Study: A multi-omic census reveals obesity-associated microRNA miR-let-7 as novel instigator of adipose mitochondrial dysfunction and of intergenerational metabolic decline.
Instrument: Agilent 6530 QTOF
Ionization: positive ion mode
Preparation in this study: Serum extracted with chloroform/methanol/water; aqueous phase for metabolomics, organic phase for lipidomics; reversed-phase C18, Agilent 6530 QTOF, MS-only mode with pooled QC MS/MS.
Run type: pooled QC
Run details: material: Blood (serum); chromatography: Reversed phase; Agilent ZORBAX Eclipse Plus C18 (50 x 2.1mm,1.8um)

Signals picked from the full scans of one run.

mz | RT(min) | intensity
678.471 | 8.73 | 7.8e2
513.392 | 8.73 | 7.2e2
273.166 | 8.74 | 9.0e2
540.439 | 8.74 | 7.9e2
405.301 | 8.74 | 1.1e3
861.625 | 8.74 | 8.9e2
328.381 | 8.75 | 7.2e2
810.552 | 8.75 | 7.0e2
261.134 | 8.75 | 1.0e3
242.925 | 8.75 | 1.0e3
147.079 | 8.75 | 9.4e2
124.086 | 8.75 | 8.6e2
407.206 | 8.75 | 8.4e2
408.366 | 8.75 | 8.3e2
341.358 | 8.75 | 8.0e2
459.277 | 8.75 | 7.3e2
443.310 | 8.76 | 1.3e3
983.714 | 8.76 | 9.8e2
941.697 | 8.76 | 7.8e2
496.422 | 8.76 | 7.7e2
448.355 | 8.76 | 7.2e2
294.184 | 8.76 | 7.1e2
468.421 | 8.76 | 2.4e3
145.078 | 8.76 | 1.9e3
860.614 | 8.76 | 1.9e3
257.303 | 8.76 | 1.0e3
413.317 | 8.76 | 7.7e2
456.312 | 8.76 | 7.6e2
367.224 | 8.76 | 7.0e2
276.170 | 8.77 | 1.1e3
435.337 | 8.77 | 9.8e2
452.391 | 8.77 | 8.0e2
228.268 | 8.77 | 3.9e3
426.313 | 8.77 | 8.4e2
766.531 | 8.77 | 8.2e2
634.875 | 8.78 | 1.1e3
261.132 | 8.78 | 8.8e2
100.183 | 8.78 | 7.7e2
447.346 | 8.78 | 2.4e3
147.983 | 8.78 | 1.3e3
770.847 | 8.79 | 8.9e2
284.329 | 8.79 | 7.2e2
227.123 | 8.80 | 2.0e3
999.687 | 8.80 | 9.9e2
899.431 | 8.80 | 9.7e2
810.546 | 8.80 | 7.3e2
566.887 | 8.80 | 1.4e3
861.615 | 8.80 | 8.9e2
943.986 | 8.81 | 1.1e3
217.105 | 8.81 | 1.6e3
405.293 | 8.81 | 1.5e3
349.235 | 8.81 | 8.7e2
167.033 | 8.81 | 7.8e2
391.287 | 8.82 | 1.4e3
702.857 | 8.82 | 1.0e3
471.278 | 8.82 | 7.0e2
480.237 | 8.82 | 1.2e3
121.139 | 8.82 | 1.2e3
368.423 | 8.82 | 1.1e3
256.297 | 8.83 | 3.4e3
447.340 | 8.83 | 2.2e3
145.077 | 8.83 | 1.9e3
135.003 | 8.83 | 7.4e2
271.150 | 8.83 | 7.3e2
448.353 | 8.83 | 8.9e2
685.436 | 8.83 | 8.0e2
352.333 | 8.85 | 9.7e2
452.515 | 8.85 | 9.5e2
1013.656 | 8.85 | 7.4e2
458.284 | 8.85 | 1.3e3
663.451 | 8.86 | 1.6e3
634.445 | 8.86 | 7.2e2
257.306 | 8.86 | 7.1e2
406.204 | 8.86 | 1.8e3
456.305 | 8.86 | 9.4e2
899.440 | 8.86 | 7.6e2
217.104 | 8.87 | 1.6e3
145.113 | 8.87 | 1.2e3
182.190 | 8.87 | 1.2e3
178.120 | 8.87 | 9.5e2
435.337 | 8.87 | 1.0e3
766.524 | 8.87 | 1.0e3
426.307 | 8.87 | 8.2e2
452.394 | 8.87 | 7.9e2
383.203 | 8.87 | 7.5e2
200.235 | 8.87 | 7.2e2
145.079 | 8.88 | 2.0e3
634.880 | 8.88 | 8.6e2
276.169 | 8.89 | 9.3e2
408.367 | 8.89 | 8.3e2
430.913 | 8.90 | 1.8e3
261.129 | 8.90 | 1.1e3
403.229 | 8.90 | 1.1e3
716.543 | 8.90 | 7.3e2
352.339 | 8.90 | 9.9e2
425.213 | 8.91 | 1.5e3
766.529 | 8.91 | 9.2e2
448.344 | 8.91 | 7.3e2
195.124 | 8.91 | 8.1e2
441.189 | 8.91 | 7.0e2
485.191 | 8.92 | 1.4e3
406.304 | 8.92 | 8.2e2
459.273 | 8.92 | 7.9e2
673.513 | 8.92 | 7.3e2
426.312 | 8.93 | 9.9e2
672.519 | 8.93 | 9.5e2
128.151 | 8.93 | 7.5e2
304.297 | 8.93 | 7.3e2
391.282 | 8.94 | 1.5e3
294.176 | 8.94 | 7.9e2
628.494 | 8.94 | 1.3e3
158.152 | 8.94 | 8.9e2
270.976 | 8.94 | 7.1e2
485.191 | 8.95 | 1.6e3
100.156 | 8.96 | 1.5e3
217.102 | 8.96 | 1.3e3
184.984 | 8.96 | 9.5e2
360.340 | 8.96 | 7.2e2
417.301 | 8.96 | 1.3e3
135.001 | 8.96 | 7.6e2
430.910 | 8.97 | 2.0e3
480.231 | 8.97 | 1.5e3
405.301 | 8.97 | 1.3e3
861.605 | 8.97 | 9.8e2
294.937 | 8.97 | 9.7e2
274.271 | 8.97 | 7.0e2
340.357 | 8.97 | 2.1e3
566.883 | 8.97 | 1.7e3
405.294 | 8.97 | 1.5e3
182.188 | 8.97 | 1.3e3
242.924 | 8.97 | 1.0e3
448.350 | 8.97 | 7.3e2
455.304 | 8.98 | 2.1e3
458.285 | 8.98 | 1.4e3
584.473 | 8.98 | 1.4e3
634.875 | 8.98 | 1.2e3
422.322 | 8.98 | 1.5e3
498.898 | 8.98 | 1.4e3
685.430 | 8.98 | 9.4e2
983.709 | 8.98 | 7.9e2
443.302 | 8.99 | 1.7e3
435.330 | 8.99 | 9.4e2
274.273 | 8.99 | 8.6e2
540.441 | 8.99 | 1.7e3
943.994 | 8.99 | 1.0e3
158.156 | 8.99 | 7.0e2
227.126 | 9.00 | 1.8e3
340.359 | 9.00 | 1.8e3
276.169 | 9.00 | 1.1e3
664.452 | 9.00 | 8.3e2
899.437 | 9.01 | 7.1e2
496.417 | 9.01 | 2.1e3
422.327 | 9.01 | 1.4e3
273.165 | 9.01 | 7.5e2
150.027 | 9.01 | 7.5e2
184.985 | 9.02 | 1.0e3
271.152 | 9.02 | 8.6e2
457.334 | 9.02 | 2.2e3
452.390 | 9.02 | 2.1e3
413.319 | 9.02 | 2.0e3
408.368 | 9.02 | 1.7e3
501.369 | 9.02 | 1.2e3
409.366 | 9.02 | 7.7e2
167.032 | 9.02 | 7.0e2
369.294 | 9.03 | 1.9e3
364.339 | 9.03 | 1.8e3
435.340 | 9.03 | 8.8e2
229.268 | 9.03 | 7.9e2
217.104 | 9.03 | 1.5e3
435.334 | 9.03 | 8.9e2
838.827 | 9.03 | 8.4e2
468.403 | 9.03 | 7.0e2
217.102 | 9.04 | 1.3e3
498.897 | 9.04 | 1.5e3
270.977 | 9.04 | 7.0e2
145.984 | 9.05 | 2.7e3
150.025 | 9.05 | 1.1e3
298.346 | 9.05 | 7.2e2
100.183 | 9.06 | 8.0e2
998.697 | 9.06 | 7.1e2
923.006 | 9.07 | 9.7e2
899.443 | 9.07 | 9.1e2
480.237 | 9.07 | 1.3e3
293.173 | 9.08 | 3.4e3
405.299 | 9.08 | 1.3e3
276.166 | 9.08 | 1.0e3
368.420 | 9.08 | 7.2e2
294.939 | 9.09 | 1.0e3
998.684 | 9.09 | 9.2e2
150.025 | 9.09 | 8.5e2
426.303 | 9.09 | 8.4e2
195.121 | 9.09 | 7.9e2
458.273 | 9.10 | 1.5e3
294.935 | 9.10 | 1.1e3
114.067 | 9.10 | 9.8e2
128.150 | 9.10 | 7.3e2
455.306 | 9.11 | 2.1e3
273.167 | 9.11 | 8.1e2
327.381 | 9.12 | 3.6e3
406.200 | 9.12 | 1.6e3
